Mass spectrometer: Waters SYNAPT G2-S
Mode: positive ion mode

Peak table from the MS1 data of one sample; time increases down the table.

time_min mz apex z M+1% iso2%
7.58 791.904 7.1e4 3 119 -
7.58 621.314 6.8e4 1 6 -
7.58 709.643 6.5e4 - - -
7.58 770.561 6.2e4 3 120 -
7.58 578.299 6.1e4 - - -
7.58 594.430 5.9e4 - - -
7.58 678.776 5.7e4 - - -
7.58 621.190 5.3e4 - - -
7.58 660.482 5.2e4 - - -
7.58 594.180 4.8e4 2 60 -
7.58 578.173 4.5e4 2 58 -
7.58 578.549 3.8e4 - - -
7.58 770.393 2.9e4 - - -
7.58 478.484 2.9e4 - - -
7.58 619.189 2.2e4 - - -
7.58 546.621 2.1e4 - - -
7.58 619.315 2.1e4 - - -
7.58 695.353 2.0e4 - - -
7.58 637.310 1.9e4 1 31 -
7.58 621.815 1.7e4 - - -
7.58 671.201 1.7e4 - - -
7.58 618.937 1.6e4 2 61 -
7.58 733.080 1.5e4 - - -
7.58 642.331 1.4e4 - - -
7.58 658.834 1.4e4 - - -
7.58 733.364 1.3e4 - - -
7.58 702.358 1.2e4 - - -
7.58 642.190 9.5e3 - - -
7.64 679.349 1.2e5 - - -
7.64 587.303 1.3e4 - - -
7.64 689.351 1.1e4 - - -
7.79 661.198 6.5e4 - - -
7.79 792.405 6.1e4 - - -
7.79 578.296 5.7e4 - - -
7.79 578.423 5.3e4 - - -
7.79 771.062 5.0e4 - - -
7.79 661.340 4.2e4 - - -
7.79 578.048 2.0e4 - - -
7.79 546.952 1.3e4 - - -
7.79 733.222 1.3e4 - - -
7.79 677.632 1.2e4 - - -
7.79 578.799 1.2e4 - - -
7.79 677.345 1.2e4 - - -
7.79 659.336 1.1e4 - - -
7.87 236.125 4.0e4 - - -
7.87 565.600 2.0e4 3 115 -
7.99 759.567 3.6e4 - - -
7.99 538.778 1.8e4 - - -
7.99 790.401 9.7e3 - - -
8.08 778.380 2.8e4 - - -
8.14 758.965 1.3e5 - - -
8.14 759.165 1.1e5 - - -
8.14 758.766 9.8e4 - - -
8.14 759.366 6.9e4 - - -
8.14 793.376 1.5e4 - - -
8.14 793.177 1.3e4 - - -
8.22 793.578 1.1e4 - - -
8.43 727.356 1.0e4 - - -
8.49 796.902 1.6e4 2 91 -
8.72 848.401 1.2e4 - - -
8.99 273.166 1.2e4 - - -
9.57 780.388 1.4e4 - - -
9.72 808.894 7.2e4 - - -
9.72 839.449 5.5e4 - - -
9.72 808.641 4.9e4 - - -
9.72 839.302 3.5e4 - - -
9.72 809.092 3.4e4 - - -
9.72 783.372 2.9e4 - - -
9.72 803.944 2.2e4 - - -
9.72 803.750 1.9e4 - - -
9.72 807.892 1.5e4 2 63 -
9.72 836.401 1.2e4 - - -
9.72 793.385 1.2e4 - - -
9.72 838.402 9.8e3 - - -
9.72 816.894 9.5e3 - - -
9.78 839.401 5.1e4 1 22 30
9.78 839.603 4.0e4 - - -
9.78 839.652 3.6e4 - - -
9.78 766.877 3.1e4 2 53 -
9.78 756.125 2.8e4 - - -
9.78 767.001 2.8e4 - - -
9.78 755.873 2.7e4 2 46 -
9.78 803.693 2.7e4 - - -
9.78 832.400 2.6e4 2 73 -
9.78 770.185 2.5e4 - - -
9.78 835.147 1.7e4 - - -
9.78 805.996 1.7e4 - - -
9.78 835.252 1.6e4 - - -
9.78 832.151 1.3e4 - - -
9.78 797.379 1.1e4 - - -
9.78 756.653 1.1e4 - - -
9.78 762.363 1.1e4 - - -
9.78 810.900 1.1e4 2 88 -
9.78 726.361 1.0e4 - - -
9.78 666.324 9.4e3 - - -
9.78 841.046 9.3e3 - - -
9.87 783.384 1.2e4 - - -
9.87 806.392 1.1e4 - - -
9.87 745.383 1.1e4 - - -
9.87 802.003 1.1e4 - - -
9.87 847.414 1.0e4 - - -
9.87 803.387 1.0e4 1 61 -
9.87 809.391 9.5e3 - - -
9.93 756.355 1.4e4 - - -
9.93 845.409 1.2e4 - - -
9.93 756.187 1.1e4 - - -
9.93 812.394 1.1e4 - - -
10.00 746.380 2.0e5 - - -
10.00 814.141 1.6e5 - - -
10.00 814.050 1.3e5 - - -
10.00 746.213 1.3e5 - - -
10.00 769.237 7.5e4 - - -
10.00 769.146 7.3e4 - - -
10.00 769.328 6.1e4 - - -
10.00 845.960 5.2e4 - - -
10.00 769.419 4.6e4 - - -
10.00 846.060 4.5e4 - - -
10.00 845.758 2.8e4 2 120 -
10.00 765.087 2.7e4 - - -
10.00 846.361 2.7e4 - - -
10.00 829.145 1.3e4 - - -
10.00 773.375 1.3e4 - - -
10.00 760.131 1.2e4 - - -
10.00 803.186 1.1e4 - - -
10.09 848.557 4.0e4 - - -
10.09 848.634 3.6e4 - - -
10.09 848.711 3.3e4 - - -
10.09 848.938 1.6e4 - - -
10.15 835.411 3.6e4 - - -
10.15 835.301 3.2e4 - - -
10.30 842.245 2.7e4 - - -
10.30 798.228 1.5e4 - - -
10.30 792.384 1.4e4 - - -
10.30 792.594 1.3e4 - - -
10.30 827.051 1.2e4 - - -
10.30 827.401 1.1e4 - - -
10.30 827.270 9.5e3 - - -
10.39 596.296 4.1e4 - - -
10.39 618.278 2.3e4 - - -
10.39 814.405 1.8e4 - - -
10.39 848.426 1.3e4 - - -
10.39 814.206 1.2e4 - - -
10.39 814.268 9.9e3 3 111 -
10.45 761.402 1.1e4 - - -
10.51 480.275 2.5e5 - - -
10.51 462.264 1.9e5 1 27 -
10.60 478.259 7.3e4 - - -
10.60 460.249 3.9e4 - - -
10.66 822.427 1.6e4 - - -
10.66 820.427 1.1e4 - - -
10.66 820.051 1.1e4 - - -
10.74 137.041 1.0e4 - - -
10.81 464.280 9.3e4 - - -
10.89 462.265 3.7e6 1 28 -
10.89 480.275 5.8e5 1 26 -
10.89 538.278 4.9e5 - - -
10.89 560.259 7.8e4 - - -
10.96 673.225 2.1e4 1 33 -
11.02 461.305 3.2e4 - - -
11.02 373.254 1.3e4 - - -
11.10 417.279 2.8e4 1 25 -
11.10 471.307 2.3e4 - - -
11.10 453.297 1.7e4 - - -
11.10 549.357 1.2e4 - - -
11.16 489.317 3.6e4 - - -
11.16 505.331 2.5e4 - - -
11.16 500.376 1.6e4 - - -
11.16 391.207 1.4e4 - - -
11.16 491.330 1.0e4 - - -
11.16 544.402 9.9e3 - - -
11.16 465.339 9.7e3 - - -
11.25 355.262 2.1e5 - - -
11.31 429.259 8.6e4 - - -
11.31 441.149 6.6e4 - - -
11.31 353.246 2.9e4 - - -
11.31 371.256 2.2e4 - - -
11.40 301.215 3.0e4 - - -
11.46 464.281 2.2e5 1 28 -
11.46 512.334 6.7e4 - - -
11.46 522.283 3.8e4 - - -
11.46 439.318 1.3e4 - - -
11.46 473.322 1.2e4 - - -
11.52 240.232 1.1e6 - - -
11.60 357.277 8.5e4 - - -
11.60 495.305 2.6e4 - - -
11.60 244.263 1.6e4 - - -
11.60 615.350 1.2e4 1 47 -
11.60 368.278 1.1e4 - - -
11.66 105.070 5.3e4 - - -
11.81 839.457 5.9e4 - - -
11.81 839.656 5.3e4 - - -
11.81 839.255 5.0e4 1 23 -
11.81 839.857 3.9e4 - - -
11.81 370.293 3.7e4 - - -
11.81 445.292 2.9e4 1 27 -
11.81 411.288 2.6e4 - - -
11.81 840.058 2.6e4 - - -
11.81 839.056 2.2e4 - - -
11.81 369.278 1.7e4 - - -
11.81 487.301 1.5e4 - - -
